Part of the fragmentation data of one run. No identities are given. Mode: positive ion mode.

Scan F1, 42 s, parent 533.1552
444.0605(23)
441.0891(183)
381.0725(202)
365.1038(62)
365.0592(42)
362.0975(999)
291.0463(56)
281.0721(236)
279.0485(73)
272.0653(268)
261.0313(70)
219.0171(32)
201.0052(62)
200.0480(192)
191.0358(15)
182.0340(191)
158.9968(144)
145.0524(26)
97.0303(21)
85.0275(90)
71.0497(28)
69.0354(27)

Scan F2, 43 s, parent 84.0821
43.0606(246)
42.0364(999)
41.0409(513)

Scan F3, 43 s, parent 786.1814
786.1789(439)
723.2142(69)
723.1823(115)
603.1437(31)
444.0671(999)
441.1016(42)
441.0808(30)
381.0703(113)
365.1159(59)
321.0521(34)
303.0431(14)
282.0154(49)
261.0297(97)
243.0164(36)
182.9937(12)
158.9901(27)

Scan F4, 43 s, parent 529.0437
529.0390(137)
466.0488(535)
444.0711(105)
444.0478(21)
406.0265(54)
381.0735(39)
365.1042(999)
346.0081(228)
321.0568(36)
285.9808(79)
267.9714(44)
261.0166(21)
243.9734(165)
243.0222(62)
203.0517(137)
201.0079(14)
195.9543(70)
187.0334(18)
183.9518(184)
182.9970(27)
158.9964(147)
112.9990(21)

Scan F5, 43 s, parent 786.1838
786.1741(314)
723.2041(99)
723.1756(60)
723.1570(22)
603.1559(30)
445.0698(19)
444.0674(999)
443.4642(29)
442.6675(12)
441.0927(59)
381.0697(114)
365.0968(22)
321.0488(32)
282.0110(44)
261.0293(71)
243.0275(13)
243.0159(31)
201.0099(10)

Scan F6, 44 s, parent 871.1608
871.1557(701)
808.1544(110)
808.1241(73)
529.0463(544)
466.0865(84)
466.0458(999)
444.0610(190)
365.1021(662)
345.9956(24)

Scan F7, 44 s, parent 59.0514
59.0491(23)
43.0199(999)
42.0108(48)
41.0416(38)

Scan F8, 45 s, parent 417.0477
381.0822(267)
381.0708(386)
381.0568(218)
321.0480(312)
261.0291(999)
243.0171(657)
201.0143(70)
201.0043(53)
182.9972(435)
170.9972(260)
158.9968(500)
143.0008(89)
140.9857(30)
110.9780(79)
98.9760(309)

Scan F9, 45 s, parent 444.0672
444.0671(999)
381.0744(252)
321.0482(133)
282.0142(204)
264.0019(15)
261.0308(545)
243.0199(550)
231.0180(53)
219.0187(48)
201.0075(232)
185.0102(17)
182.9968(343)
177.0067(12)
170.9970(127)
158.9964(458)
143.0010(62)
140.9860(75)
124.9902(54)
122.9742(13)
110.9746(71)
98.9752(336)
84.9645(16)

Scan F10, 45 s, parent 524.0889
444.0646(999)
381.0724(31)
381.0620(28)
353.1003(50)
321.0555(50)
282.0171(53)
282.0000(30)
261.0527(11)
261.0256(142)
243.0173(153)
201.0149(12)
200.9998(35)
182.9968(104)
171.0016(62)
163.0684(18)
158.9970(102)
145.0478(17)
140.9869(13)
98.9788(24)
98.9720(35)

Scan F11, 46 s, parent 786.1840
786.1876(346)
723.2177(27)
723.1923(101)
603.1401(22)
444.0658(999)
441.0787(21)
381.0809(59)
381.0630(30)
365.0966(34)
321.0506(48)
282.0132(46)
261.0290(78)
243.0370(10)
243.0157(48)
158.9946(25)

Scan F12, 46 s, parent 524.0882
444.0654(999)
381.0731(245)
321.0497(64)
282.0169(99)
261.0298(278)
243.0211(108)
219.0167(11)
201.0045(96)
182.9952(77)
170.9930(23)
158.9970(83)
145.0471(30)
98.9759(21)
85.0275(40)

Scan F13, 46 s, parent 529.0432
529.0436(62)
466.0556(655)
466.0291(29)
444.0716(398)
381.0861(79)
365.1101(999)
346.0094(38)
285.9801(91)
243.9717(252)
203.0509(67)
183.9586(264)
158.9981(34)
98.9710(27)

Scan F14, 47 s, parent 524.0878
444.0667(999)
399.0760(12)
381.0707(116)
353.0952(15)
321.0592(29)
321.0480(28)
282.0108(72)
264.0085(10)
261.0281(165)
243.0138(135)
231.0162(12)
219.0170(21)
201.0084(45)
183.0000(49)
182.0802(22)
170.9957(30)
158.9963(115)
152.9820(15)
98.9829(12)
98.9724(14)
85.0279(26)

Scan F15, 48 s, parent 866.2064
786.2048(227)
786.1655(596)
723.2021(381)
524.2155(46)
444.0942(64)
444.0722(616)
444.0530(999)
381.0821(257)
163.0521(52)

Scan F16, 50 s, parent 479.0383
479.0358(999)
365.1153(62)
316.9891(393)
298.9846(282)
261.0231(53)
256.9657(131)
238.8703(101)
226.9637(185)
220.9387(73)
208.9393(71)
201.0093(69)
196.9449(183)
170.9911(21)

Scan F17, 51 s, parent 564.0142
501.0166(999)
380.9861(104)
278.9560(45)
278.9364(33)
218.9290(335)
158.9012(143)

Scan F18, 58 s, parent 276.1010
244.0791(84)
244.0676(84)
201.0935(114)
200.0836(999)
185.0643(36)
166.9922(104)
141.0106(537)
98.0192(132)
93.0483(52)
60.0827(41)

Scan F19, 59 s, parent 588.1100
588.1024(103)
525.1415(73)
525.1144(999)
495.1338(95)
495.1011(686)
477.0983(23)
435.0858(111)
419.0921(65)
391.0821(42)
359.0736(101)
341.0691(59)
317.0729(57)
275.0510(123)
257.0349(94)
243.0107(17)
225.0153(32)
225.0024(167)
215.0191(62)
209.0074(46)
198.9939(15)
174.9982(42)

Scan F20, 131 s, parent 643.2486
643.2513(865)
625.2664(150)
625.2464(226)
625.2076(301)
607.2672(247)
607.2191(420)
607.1926(297)
589.2263(122)
589.2006(146)
571.2078(671)
497.2072(179)
490.1907(178)
490.1632(999)
472.1669(240)
472.1412(174)
460.1574(473)
454.1581(726)
442.1720(316)
442.1508(801)
436.1412(314)
424.1376(206)
148.0739(293)

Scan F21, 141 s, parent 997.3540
997.3672(999)
177.0745(165)
159.0678(31)

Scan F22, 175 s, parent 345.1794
345.1757(999)
328.0814(40)
285.2729(19)
151.0735(348)
140.9167(39)
123.0811(49)
121.0665(244)
91.0557(53)
84.9640(10)
77.0435(49)

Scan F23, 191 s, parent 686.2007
686.1997(999)
431.0780(205)
429.0811(232)
357.0587(224)
356.0752(199)
355.0771(74)
343.0284(37)
342.0172(170)
341.0150(134)
340.9977(97)
268.9957(22)
221.0833(127)
207.0322(114)
73.0493(62)

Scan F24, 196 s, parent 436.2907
436.2968(999)
235.1432(708)
204.1214(23)
203.1167(114)
149.0197(19)
87.0453(312)

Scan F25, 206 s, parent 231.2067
169.1252(148)
132.0588(87)
107.0854(105)
85.0700(47)
85.0622(47)
84.9621(163)
81.0744(227)
79.0605(22)
74.9319(87)
72.9389(43)
71.0514(43)
56.9677(38)
46.0682(999)

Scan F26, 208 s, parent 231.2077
109.1038(189)
85.0677(167)
84.9602(416)
81.0688(217)
72.9649(51)
67.0594(49)
46.0689(999)

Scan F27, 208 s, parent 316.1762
301.0714(143)
300.0547(36)
298.1199(36)
298.0999(534)
281.0515(138)
270.1053(999)
269.1005(34)
255.0892(99)
230.0600(125)
214.9196(30)
206.0836(30)
167.0645(107)
165.0796(26)
147.0667(50)
135.0808(263)
107.0853(352)
105.0728(21)
91.0567(49)
84.9607(114)
80.0496(175)
79.0536(37)
69.0367(103)

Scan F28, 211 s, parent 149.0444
149.0435(96)
133.0132(999)
121.0280(160)
115.0025(470)
104.9846(28)
103.0539(16)
102.9692(60)
93.0327(125)
88.9566(20)
87.9470(20)
79.0570(31)
77.0395(24)
75.0257(326)
73.0491(223)
71.0349(66)
65.0415(282)
61.0126(80)
57.9367(21)
46.9978(76)
45.0181(87)
44.9821(51)
43.0019(32)

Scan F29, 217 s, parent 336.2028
215.9270(139)
214.9153(46)
171.1170(41)
127.0042(71)
69.0361(196)
46.0687(999)

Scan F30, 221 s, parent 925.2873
925.2794(802)
907.2715(644)
907.2331(99)
813.2333(517)
813.2190(470)
801.2516(513)
801.2137(187)
709.1910(175)
613.1349(326)
481.1238(72)
455.1472(70)
453.1212(666)
361.1028(125)
359.0963(999)
199.0869(46)
199.0733(325)

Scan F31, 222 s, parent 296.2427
296.2440(106)
251.1819(298)
195.1211(75)
189.1483(33)
177.1039(14)
151.0916(26)
149.0194(56)
145.1246(49)
145.1186(39)
133.0839(53)
101.9495(22)
101.0942(22)
89.0592(167)
80.0491(14)
57.0720(32)
46.0682(999)
45.0369(76)

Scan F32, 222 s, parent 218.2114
218.2088(999)
200.2011(283)
158.9746(101)
106.0853(124)
102.0940(215)
88.0796(225)
70.0670(189)
57.0717(20)

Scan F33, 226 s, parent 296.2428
296.2437(83)
251.1896(495)
195.1199(50)
177.1134(80)
149.0241(73)
145.1219(65)
133.0850(42)
101.0996(36)
99.0460(54)
90.0664(11)
89.0590(220)
87.0431(45)
59.0526(46)
46.0679(999)
45.9311(24)
45.0353(169)

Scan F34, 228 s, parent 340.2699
340.2722(999)
295.2395(51)
295.2103(994)
252.1019(71)
239.1511(115)
189.1512(163)
177.1203(59)
177.1135(148)
152.0631(146)
145.1237(188)
133.0855(154)
101.0965(90)
91.0543(14)
89.0615(504)
87.0429(21)
73.0645(51)
46.0686(982)
45.0424(10)
45.0353(20)

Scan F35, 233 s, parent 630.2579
613.2098(229)
595.2111(714)
577.2069(999)
565.2064(366)
524.1699(282)
459.1838(330)
409.1235(249)
399.1431(246)
385.1292(242)
355.1138(406)
339.1225(227)
315.1084(547)
265.1077(351)
217.0886(204)
209.0904(312)
205.0875(838)
193.0854(492)
192.0807(299)
190.0614(382)
189.0575(254)
173.0552(365)
167.0728(339)

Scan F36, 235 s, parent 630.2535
613.2989(337)
613.2143(505)
595.2314(872)
595.1989(249)
459.1739(656)
411.1508(276)
385.1302(501)
367.1288(130)
357.1371(193)
339.1187(188)
331.1156(186)
235.1023(470)
217.0818(201)
205.0860(999)
193.0856(639)
191.0702(494)
189.0531(211)
179.0716(228)
177.0512(181)
173.0567(291)
167.0677(440)
161.0580(713)

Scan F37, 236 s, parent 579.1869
579.1827(999)
421.2013(45)
355.1133(309)
337.0933(170)
325.1328(79)
325.1035(522)
317.0843(39)
311.0843(39)
310.1010(58)
310.0832(87)
309.1131(134)
309.0659(58)
301.1418(370)
249.0797(52)
223.0591(261)
175.0374(87)
167.0721(85)
157.0642(41)
147.0417(40)
133.0638(164)
123.0434(48)
105.0719(84)

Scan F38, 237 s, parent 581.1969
581.1906(999)
385.1324(287)
368.1231(51)
367.1232(76)
341.1059(74)
339.1210(73)
337.0758(220)
331.1301(48)
323.0911(179)
276.0917(66)
275.0576(66)
273.1191(66)
235.0755(61)
231.0745(40)
224.0617(80)
223.0499(119)
205.0493(200)
177.0599(53)
167.0751(51)
151.0397(82)
147.0479(81)
145.0338(64)

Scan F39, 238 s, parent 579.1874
579.1791(766)
355.1194(911)
337.1030(216)
325.1058(999)
322.0827(212)
322.0751(127)
311.0969(374)
310.0845(415)
309.1068(394)
309.0750(290)
301.1380(737)
300.1635(163)
282.0957(158)
265.0874(192)
237.0753(145)
223.0614(739)
201.0570(351)
177.0571(157)
173.0526(248)
167.0736(564)
133.0668(571)
105.0720(121)

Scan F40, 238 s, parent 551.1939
551.1864(999)
515.1746(115)
475.0781(147)
355.1086(270)
354.1034(95)
337.1184(93)
337.1054(201)
325.1029(502)
310.0833(610)
305.0786(88)
297.1159(87)
293.0724(202)
277.0840(112)
234.0619(103)
223.0624(378)
221.0927(100)
185.1288(92)
177.0564(90)
175.0405(112)
167.0701(109)
157.0631(106)
133.0639(386)

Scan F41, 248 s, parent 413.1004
369.1088(999)
356.1065(119)
353.1275(59)
350.0527(59)
349.1852(88)
327.0702(85)
325.1183(170)
324.1023(142)
323.1165(113)
323.1063(142)
322.1050(255)
321.0885(56)
310.0925(28)
299.0242(54)
273.0089(104)
268.2080(52)
267.0515(26)
240.1724(73)
240.0225(98)
233.0730(168)
230.0439(191)
191.0202(22)

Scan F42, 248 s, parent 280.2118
150.0268(999)
149.0249(547)
121.0299(88)
94.0388(31)
93.0328(47)
46.0678(535)
41.0440(31)

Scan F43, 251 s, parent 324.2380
289.1875(357)
149.0245(942)
89.0591(79)
73.0300(36)
57.0718(32)
46.0677(999)

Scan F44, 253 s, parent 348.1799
348.1786(404)
277.2166(180)
133.0648(999)
105.0698(111)
98.9836(754)

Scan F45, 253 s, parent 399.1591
399.1589(999)
295.1117(331)
231.0580(39)
213.0731(375)
195.0628(162)

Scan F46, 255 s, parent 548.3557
548.3630(999)
520.3628(197)
451.2466(26)
449.2849(131)
435.2759(116)
421.2747(76)
407.2961(50)
353.2145(46)
350.2186(69)
336.1951(249)
332.2022(90)
251.1540(98)
237.1283(57)
220.1047(165)
209.1411(36)
178.1348(132)
149.0205(30)
110.0707(168)

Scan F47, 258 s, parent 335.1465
335.1448(999)
211.0507(282)
210.0474(545)
209.0425(316)
191.0683(134)
167.0296(63)
163.1252(31)
163.0747(31)
150.0282(30)
135.0793(56)
105.0698(25)
95.0481(95)
84.9567(89)

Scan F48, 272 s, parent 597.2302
314.1336(999)
137.0566(660)
135.0803(982)

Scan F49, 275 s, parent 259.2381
214.1788(136)
198.9414(174)
179.1474(310)
174.0528(999)
161.1319(78)
159.0285(195)
146.0599(112)
137.1335(181)
111.0459(163)
101.0593(124)
95.0840(211)
86.0067(115)
81.0716(111)
67.0536(76)
56.9667(47)
46.0676(440)

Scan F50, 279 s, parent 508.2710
508.2642(999)
371.1481(360)
295.1594(240)
187.1137(128)
161.1302(237)
161.0916(59)
121.0983(51)
46.0688(332)

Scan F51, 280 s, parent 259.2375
214.1761(298)
212.9938(42)
197.1540(327)
179.1454(350)
175.1067(39)
174.0529(230)
161.1343(683)
133.1003(168)
114.9819(94)
111.0475(353)
109.0971(122)
101.0580(88)
98.9733(43)
95.0842(750)
91.0563(56)
84.9587(54)
81.0692(314)
79.0523(52)
67.0598(83)
67.0536(71)
58.0711(89)
46.0687(999)

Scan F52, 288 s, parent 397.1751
397.1779(999)
333.1677(229)
319.1315(75)
309.1159(220)
292.1401(714)
249.1006(330)
243.1169(65)
241.0994(65)
231.1052(254)
226.0714(126)
209.1517(121)
204.1045(239)
184.0420(57)
174.0545(55)
155.0903(208)
151.0766(385)
121.0649(184)
79.0531(37)

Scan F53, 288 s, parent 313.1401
295.0942(999)
281.0778(487)
207.1191(139)
193.0667(539)
147.0891(235)
145.0658(350)
133.0652(671)
131.0480(333)
107.0494(702)
93.0703(187)
91.0596(185)
91.0521(694)
81.0720(349)
77.0411(340)
41.0414(62)

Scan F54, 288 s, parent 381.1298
381.1335(232)
350.1125(167)
349.1286(111)
349.1078(999)
333.0685(217)
320.0582(53)
306.1246(390)
305.1176(752)
305.0752(208)
289.0942(202)
288.0804(151)
279.0957(199)
276.0677(148)
275.1109(172)
275.0988(49)
275.0636(99)
263.1077(145)
261.0853(192)
247.0816(47)
218.0765(44)
141.0229(106)

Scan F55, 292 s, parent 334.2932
334.2923(999)
316.2942(37)
272.2563(562)
228.2319(79)
228.2161(11)
171.1134(9)
146.1108(42)
132.1047(60)
102.0947(11)
98.9866(28)
95.0841(14)
88.0789(20)
86.0965(19)
84.9621(26)
70.0653(53)
44.0493(9)
43.0557(9)

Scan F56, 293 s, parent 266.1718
224.0945(611)
196.0585(143)
150.0589(500)
109.1004(213)
101.9498(412)
87.0447(999)
71.0480(172)

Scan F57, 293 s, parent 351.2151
351.2188(999)
289.1449(134)
183.1149(107)
84.9615(36)

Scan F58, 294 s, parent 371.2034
371.2051(834)
355.0698(663)
326.1669(98)
281.0673(60)
281.0492(257)
277.2114(60)
266.9982(999)
265.0250(264)
250.9651(515)
248.9792(28)
207.0440(78)
133.1030(62)
133.0916(62)
129.0563(41)
123.0788(60)
91.0517(17)
73.0489(568)
45.0199(36)
43.0093(47)

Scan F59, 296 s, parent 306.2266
289.1820(93)
102.9462(222)
100.0498(55)
99.0467(435)
84.9599(353)
46.0681(999)

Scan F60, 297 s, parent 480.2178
343.1178(765)
343.0995(131)
311.0950(999)
252.1382(37)
202.2204(235)
202.2061(34)
181.0412(64)
179.0720(126)
162.0657(120)
161.0612(90)
119.0472(77)
102.0467(95)

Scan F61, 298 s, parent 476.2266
459.2292(47)
441.2138(139)
441.1901(359)
357.1537(62)
357.1310(229)
339.1251(305)
321.1066(257)
307.0960(999)
275.0788(110)
261.0968(71)
215.0749(267)
203.0797(47)
199.0840(47)
179.0704(435)
175.0799(58)
162.0693(56)
161.0621(70)
147.0440(87)
145.0637(106)
137.0607(290)
133.0662(95)
119.0506(78)

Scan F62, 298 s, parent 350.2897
350.2889(999)
332.2711(13)
297.2342(25)
258.2411(548)
162.1130(41)
133.0989(17)
133.0586(33)
132.1152(25)
132.1008(174)
118.0848(8)
100.1133(7)
95.0854(14)
91.0547(21)
88.0772(20)
86.0605(13)
81.0694(19)
72.0779(55)
58.0658(22)
57.0734(11)
46.0725(10)
46.0663(15)

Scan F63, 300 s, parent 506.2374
453.2687(72)
443.1723(94)
369.1340(496)
337.1022(999)
207.0671(789)
195.0390(110)
179.0701(210)
166.0783(29)
165.0859(58)
151.0760(124)
148.0500(252)
147.0418(82)
136.0518(92)
135.0798(130)
133.0630(26)
121.0628(49)
119.0853(49)
119.0544(110)
103.0552(57)
91.0550(43)
57.0734(17)
46.0686(15)

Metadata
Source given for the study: unidentified soil organisms
Acquired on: TripleTOF 5600
Run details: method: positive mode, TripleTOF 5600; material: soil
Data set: Nitrogen deposition soil samples
